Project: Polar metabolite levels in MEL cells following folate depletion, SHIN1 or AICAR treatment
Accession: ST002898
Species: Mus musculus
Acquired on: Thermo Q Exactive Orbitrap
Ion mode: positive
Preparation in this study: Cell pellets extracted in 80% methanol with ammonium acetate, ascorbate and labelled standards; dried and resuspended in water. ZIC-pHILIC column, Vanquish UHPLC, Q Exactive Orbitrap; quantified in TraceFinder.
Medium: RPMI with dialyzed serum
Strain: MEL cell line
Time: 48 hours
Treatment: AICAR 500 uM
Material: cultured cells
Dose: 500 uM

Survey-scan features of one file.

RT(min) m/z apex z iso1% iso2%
5.46 285.146 2.4e5 - - -
5.46 336.177 2.4e5 - - -
5.48 259.093 8.3e5 - - -
5.48 243.170 5.3e5 - - -
5.48 174.090 4.6e5 - - -
5.48 111.067 4.2e5 - - -
5.48 99.068 4.1e5 - - -
5.48 169.145 3.9e5 - - -
5.48 152.101 3.5e5 - - -
5.48 168.096 3.0e5 - - -
5.48 91.717 2.6e5 - - -
5.51 107.061 1.4e6 - - -
5.51 112.095 2.8e5 - - -
5.53 98.048 4.3e5 - - -
5.53 96.068 4.2e5 - - -
5.56 124.092 6.2e5 - - -
5.56 124.082 5.5e5 - - -
5.56 85.040 3.9e5 - - -
5.56 164.101 2.7e5 - - -
5.56 134.106 2.5e5 - - -
5.58 291.093 2.9e5 - - -
5.58 258.096 2.6e5 - - -
5.58 259.216 2.6e5 - - -
5.60 159.077 1.6e6 - - -
5.60 241.093 1.2e6 - - -
5.60 104.107 1.1e6 - - -
5.60 138.116 9.9e5 - - -
5.60 243.080 6.0e5 - - -
5.60 259.122 5.1e5 - - -
5.60 746.606 4.4e5 - - -
5.60 414.143 4.4e5 - - -
5.60 258.995 2.5e5 - - -
5.61 259.118 1.2e6 - - -
5.61 525.187 2.8e5 1 20 -
5.61 387.132 2.7e5 - - -
5.65 149.095 4.1e5 - - -
5.68 169.072 6.3e5 - - -
5.70 128.046 2.1e6 - - -
5.70 275.099 1.1e6 1 5 -
5.70 363.077 8.2e5 1 6 -
5.70 297.060 8.1e5 - - -
5.70 223.083 7.4e5 - - -
5.70 470.192 6.0e5 - - -
5.70 539.183 5.8e5 - - -
5.70 224.067 5.7e5 - - -
5.70 362.052 5.3e5 - - -
5.70 230.114 4.5e5 - - -
5.70 289.103 4.0e5 - - -
5.70 285.100 3.2e5 - - -
5.70 252.034 2.9e5 - - -
5.70 76.076 2.7e5 - - -
5.70 758.569 2.6e5 - - -
5.70 362.081 2.5e5 - - -
5.70 205.072 2.5e5 - - -
5.72 99.079 3.4e5 - - -
5.75 104.107 1.6e6 - - -
5.75 146.981 1.6e6 - - -
5.75 199.181 6.8e5 - - -
5.75 275.124 6.4e5 - - -
5.75 227.139 4.0e5 - - -
5.75 146.045 3.1e5 - - -
5.75 124.091 3.1e5 - - -
5.75 154.061 2.8e5 - - -
5.75 256.066 2.5e5 - - -
5.77 195.136 3.2e5 - - -
5.80 174.091 4.2e5 - - -
5.80 147.079 2.7e5 - - -
5.82 171.124 1.6e6 - - -
5.82 233.114 9.6e5 - - -
5.82 158.045 4.1e5 - - -
5.82 408.114 3.9e5 - - -
5.82 185.165 3.9e5 - - -
5.82 186.040 3.0e5 - - -
5.82 431.152 2.7e5 - - -
5.82 206.066 2.6e5 - - -
5.85 103.050 8.6e5 - - -
5.87 124.092 3.3e5 - - -
5.87 88.076 2.4e5 - - -
5.89 190.082 6.1e5 - - -
5.89 205.082 3.8e5 - - -
5.92 186.076 1.6e6 - - -
5.92 99.075 1.5e6 - - -
5.92 300.121 3.4e5 - - -
5.92 174.059 2.7e5 - - -
5.92 203.067 2.6e5 - - -
5.92 241.082 2.4e5 - - -
5.94 146.981 1.8e6 - - -
5.94 130.050 1.7e6 - - -
5.94 195.038 9.4e5 - - -
5.94 116.071 6.7e5 - - -
5.94 100.039 5.8e5 - - -
5.94 145.050 5.0e5 - - -
5.94 127.073 4.0e5 - - -
5.94 732.554 3.2e5 - - -
5.94 153.066 2.6e5 - - -
5.94 130.087 2.5e5 - - -
5.94 155.045 2.4e5 - - -
5.97 304.150 2.0e6 1 12 -
5.97 311.168 7.2e5 - - -
5.97 250.130 3.6e5 - - -
5.99 138.116 1.1e6 - - -
5.99 232.119 4.8e5 - - -
5.99 146.093 4.5e5 - - -
5.99 259.130 3.9e5 - - -
5.99 813.685 3.3e5 1 63 -
5.99 244.119 3.2e5 - - -
5.99 180.113 3.1e5 - - -
5.99 210.099 3.1e5 - - -
5.99 157.097 2.9e5 - - -
5.99 235.130 2.8e5 - - -
5.99 214.109 2.7e5 - - -
5.99 196.108 2.7e5 - - -
5.99 277.141 2.7e5 - - -
5.99 248.114 2.6e5 - - -
5.99 227.103 2.5e5 - - -
5.99 227.114 2.5e5 - - -
5.99 262.130 2.5e5 - - -
6.01 259.093 1.8e6 - - -
6.01 229.082 5.5e5 - - -
6.01 276.196 5.3e5 - - -
6.01 132.107 3.0e5 - - -
6.01 378.188 2.7e5 - - -
6.01 124.092 2.4e5 - - -
6.04 217.082 1.4e6 - - -
6.04 87.100 8.4e5 - - -
6.04 370.234 6.4e5 1 24 -
6.04 132.097 3.3e5 - - -
6.04 134.106 2.6e5 - - -
6.09 269.075 3.7e5 - - -
6.11 291.070 2.0e6 1 13 -
6.11 250.092 9.8e5 1 11 -
6.11 211.072 6.2e5 - - -
6.11 307.044 6.1e5 - - -
6.11 200.165 2.8e5 - - -
6.12 325.122 2.4e5 - - -
6.13 245.066 4.0e5 - - -
6.13 186.040 3.3e5 - - -
6.13 184.024 2.8e5 - - -
6.13 200.103 2.6e5 - - -
6.16 146.981 1.9e6 - - -
6.16 263.076 1.2e6 1 10 -
6.16 107.061 1.1e6 - - -
6.16 124.092 3.1e5 - - -
6.16 473.179 2.9e5 - - -
6.18 157.061 8.2e5 - - -
6.18 228.196 6.7e5 - - -
6.18 308.117 4.6e5 1 6 -
6.18 172.116 2.9e5 - - -
6.18 86.060 2.8e5 - - -
6.19 277.103 1.2e6 - - -
6.21 192.051 2.2e6 1 7 -
6.21 282.120 8.2e5 - - -
6.21 226.180 3.0e5 - - -
6.21 281.135 4.0e5 - - -
6.23 131.082 1.5e6 - - -
6.23 207.061 4.7e5 - - -
6.23 90.091 4.1e5 - - -
6.23 276.119 2.7e5 - - -
6.23 102.128 2.6e5 - - -
6.25 292.114 1.1e6 1 12 10
6.25 210.061 3.1e5 - - -
6.25 118.123 2.4e5 - - -
6.28 99.055 1.7e6 - - -
6.28 107.061 6.5e5 - - -
6.30 207.077 3.3e5 - - -
6.33 133.032 1.3e6 - - -
6.33 155.069 4.1e5 - - -
6.33 183.077 3.0e5 - - -
6.33 239.114 2.4e5 - - -
6.35 104.107 1.5e6 - - -
6.35 201.135 9.6e5 - - -
6.35 203.093 4.1e5 - - -
6.35 203.095 3.8e5 - - -
6.35 259.130 3.5e5 - - -
6.35 207.124 3.2e5 - - -
6.35 201.098 3.1e5 - - -
6.35 252.109 2.9e5 - - -
6.35 221.104 2.9e5 - - -
6.35 249.109 2.8e5 - - -
6.35 188.093 2.6e5 - - -
6.35 212.114 2.5e5 - - -
6.35 246.135 2.4e5 - - -
6.35 187.098 2.4e5 - - -
6.35 194.093 2.4e5 - - -
6.37 138.076 1.5e6 - - -
6.37 109.064 4.2e5 - - -
6.37 104.053 3.8e5 - - -
6.37 72.045 3.0e5 - - -
6.40 158.068 3.8e5 - - -
6.40 331.151 3.6e5 - - -
6.42 81.045 1.8e6 - - -
6.42 185.092 1.5e6 - - -
6.42 99.055 1.3e6 - - -
6.42 213.087 7.6e5 - - -
6.42 107.061 4.7e5 - - -
6.42 111.079 4.6e5 - - -
6.42 100.039 4.1e5 - - -
6.42 307.077 3.4e5 - - -
6.42 150.086 2.9e5 - - -
6.42 204.100 2.7e5 - - -
